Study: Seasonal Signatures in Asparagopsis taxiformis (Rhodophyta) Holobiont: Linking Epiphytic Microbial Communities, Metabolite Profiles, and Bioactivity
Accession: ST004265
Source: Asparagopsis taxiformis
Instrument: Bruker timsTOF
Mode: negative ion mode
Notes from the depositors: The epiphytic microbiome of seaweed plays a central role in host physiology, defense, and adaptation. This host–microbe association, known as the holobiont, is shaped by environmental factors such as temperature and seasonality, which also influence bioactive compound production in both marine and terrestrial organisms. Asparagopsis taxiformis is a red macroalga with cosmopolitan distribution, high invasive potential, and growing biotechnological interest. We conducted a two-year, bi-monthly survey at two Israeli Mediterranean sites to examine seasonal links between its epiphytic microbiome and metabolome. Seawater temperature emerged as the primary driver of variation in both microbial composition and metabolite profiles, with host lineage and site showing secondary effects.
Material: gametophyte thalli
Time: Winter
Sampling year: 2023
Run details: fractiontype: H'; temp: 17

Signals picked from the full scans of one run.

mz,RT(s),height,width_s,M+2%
403.2882,530,1.9e3,29,-
641.3907,532,3.3e3,7,-
413.2904,532,2.5e3,7,-
803.3079,532,2.4e3,7,-
535.1777,532,2.2e3,87,-
487.1915,532,1.3e3,27,-
672.4873,534,1.9e3,18,-
599.8768,534,1.6e3,11,-
144.9646,534,1.2e3,28,-
655.4070,535,3.6e3,9,-
295.2262,535,2.7e3,9,-
476.2757,535,2.4e3,38,-
677.2742,535,1.7e3,11,-
943.3754,535,1.4e3,7,-
569.8661,537,1.2e3,13,-
527.8187,539,2.3e3,16,-
681.3212,539,2.0e3,30,-
556.3015,539,1.4e3,26,-
641.3062,539,1.2e3,15,-
496.2822,541,2.1e3,36,-
682.3314,541,1.5e3,32,-
467.2323,543,3.5e3,64,-
411.1697,543,3.0e3,39,-
465.3398,543,2.5e3,8,-
425.1853,543,1.5e3,33,-
637.4309,547,3.5e3,9,-
947.3242,547,3.5e3,9,-
668.3170,547,1.6e3,37,-
489.1891,547,1.5e3,30,-
689.5215,548,3.3e3,9,-
349.2368,548,3.1e3,9,-
922.5583,548,2.9e3,7,-
489.3018,548,2.3e3,9,-
479.3569,552,3.1e3,9,-
702.3303,552,2.4e3,42,-
126.9216,552,2.4e3,90,-
613.8932,552,1.9e3,7,-
547.4245,552,1.7e3,31,-
575.3990,554,3.0e3,9,-
138.9401,554,2.4e3,17,-
140.9381,554,2.2e3,15,-
124.9247,554,2.1e3,9,-
541.8342,556,2.5e3,19,-
569.1321,556,2.3e3,8,-
1145.2797,556,1.5e3,9,-
443.1229,558,3.4e3,9,-
686.5023,560,2.1e3,13,-
754.3593,560,2.0e3,8,-
410.2666,562,2.7e3,67,-
316.7397,562,1.8e3,66,-
345.2831,562,1.4e3,26,-
493.3730,563,2.5e3,8,-
770.3538,565,2.4e3,13,-
911.3827,565,2.2e3,13,-
713.4382,565,2.0e3,13,-
282.2806,567,3.7e3,15,-
122.9695,567,2.6e3,58,-
317.2492,567,2.6e3,9,-
1109.3042,567,2.0e3,9,-
312.8227,567,1.2e3,15,-
221.1549,569,2.2e3,203,-
297.2792,571,3.2e3,9,-
555.8501,573,2.9e3,23,-
652.2870,573,2.6e3,11,-
701.4431,573,2.3e3,17,-
632.4571,573,2.1e3,15,-
638.2709,573,1.7e3,7,-
612.2731,573,1.6e3,9,-
237.0987,573,1.4e3,30,-
328.2857,577,3.0e3,9,-
333.2804,577,2.3e3,9,-
721.5013,578,3.0e3,9,-
653.4283,578,2.5e3,26,-
556.2695,578,1.5e3,73,-
927.3446,580,1.8e3,7,-
788.6728,580,1.2e3,11,-
651.4490,584,2.5e3,8,-
124.9246,584,1.5e3,24,-
421.2810,586,1.8e3,66,-
456.2704,586,1.4e3,13,-
345.0161,588,2.8e3,17,-
435.2973,588,1.5e3,73,-
666.3028,590,3.9e3,21,-
536.2949,590,3.3e3,17,-
305.0035,590,3.3e3,15,-
628.4627,590,3.2e3,9,-
560.2791,590,1.8e3,9,-
138.9403,590,1.5e3,11,-
569.8664,592,2.3e3,41,-
677.2822,592,2.0e3,13,-
365.3430,592,1.9e3,11,-
678.2794,592,1.8e3,13,-
725.4406,594,3.7e3,13,-
587.4360,594,3.4e3,9,-
448.2449,594,2.3e3,7,-
702.4997,594,1.4e3,19,-
705.5839,594,1.3e3,17,-
668.4940,595,3.4e3,9,-
395.2437,595,2.0e3,7,-
536.1579,601,3.5e3,9,-
383.3171,601,1.9e3,9,-
985.4160,603,1.6e3,9,-
773.4401,603,1.6e3,15,-
771.4430,603,1.5e3,13,-
352.2053,605,1.6e3,43,-
702.3040,605,1.4e3,15,-
626.2724,607,3.3e3,13,-
239.0597,607,2.6e3,11,-
729.4349,607,1.9e3,13,-
294.1800,607,1.1e3,25,-
603.4666,609,1.7e3,21,-
326.2711,609,1.7e3,8,-
124.9246,610,1.9e3,47,-
345.2822,610,1.6e3,23,-
643.4624,610,1.5e3,9,-
583.8819,612,2.1e3,32,-
528.4276,612,1.5e3,8,-
378.2967,612,1.4e3,32,-
631.4619,614,3.6e3,15,-
965.4290,614,2.4e3,25,-
867.5470,614,1.5e3,38,-
489.2602,614,1.3e3,23,-
696.5245,616,3.8e3,9,-
975.3513,616,2.8e3,9,-
827.5536,616,2.5e3,11,-
199.1706,618,1.5e3,23,-
818.3090,620,2.7e3,38,-
697.4070,620,2.7e3,8,-
365.2658,622,3.6e3,52,-
582.3592,622,1.9e3,92,-
391.0214,624,3.5e3,15,-
678.2801,624,2.4e3,19,-
641.3077,624,1.6e3,15,-
367.2627,624,1.5e3,28,-
893.4459,626,2.8e3,24,-
911.5532,626,2.5e3,13,-
897.5364,626,2.1e3,17,-
683.4925,627,3.2e3,8,-
596.3844,627,1.2e3,13,-
525.3110,629,3.9e3,120,-
739.4699,629,2.5e3,40,-
665.4896,629,1.9e3,113,-
564.4634,629,1.7e3,11,-
701.5433,631,3.7e3,17,-
833.6777,631,3.0e3,95,-
725.4573,631,1.6e3,24,-
347.2988,631,1.4e3,15,-
717.5199,631,1.4e3,11,-
633.4383,633,3.6e3,7,-
228.8332,633,3.6e3,136,-
662.3281,633,2.8e3,9,-
619.4227,633,2.6e3,7,-
1081.4982,633,2.5e3,11,-
196.9101,633,2.1e3,39,-
511.2603,633,1.6e3,15,-
597.8980,633,1.6e3,21,-
605.4797,635,3.6e3,26,-
837.5383,635,2.5e3,26,-
865.4628,635,2.1e3,13,-
755.4487,635,1.9e3,9,-
199.1702,635,1.8e3,13,-
171.1028,635,1.6e3,15,-
695.4725,635,1.5e3,24,-
791.4963,637,3.3e3,11,-
724.4569,637,3.0e3,109,-
127.0014,637,1.6e3,19,-
277.1823,637,1.5e3,24,-
692.5795,637,1.1e3,21,-
891.4480,638,2.8e3,21,-
750.3053,638,2.6e3,13,-
345.2837,638,2.2e3,19,-
760.6208,638,1.8e3,41,-
230.8310,638,1.8e3,149,-
727.4169,638,1.5e3,7,-
436.3498,640,2.9e3,8,-
726.2609,640,2.3e3,9,-
977.3688,640,2.2e3,15,-
729.4325,640,2.0e3,24,-
922.4388,640,1.9e3,44,-
730.3911,640,1.7e3,9,-
198.8974,640,1.6e3,11,-
751.5378,640,1.6e3,26,-
759.5121,640,1.4e3,15,-
695.4281,642,3.7e3,19,-
725.4421,642,3.7e3,24,-
991.3835,642,3.4e3,17,40
679.2762,642,3.4e3,107,-
549.4241,642,1.6e3,53,-
773.4583,642,1.5e3,13,-
967.3382,642,1.4e3,13,-
773.6336,644,2.2e3,51,-
343.2678,644,2.2e3,89,-
932.4143,644,1.9e3,30,-
554.3624,644,1.8e3,39,-
591.4318,644,1.8e3,59,-
929.4244,644,1.3e3,9,-
196.8431,646,3.6e3,36,-
419.1519,646,3.3e3,72,-
299.0450,646,3.1e3,102,-
418.3437,646,2.6e3,69,-
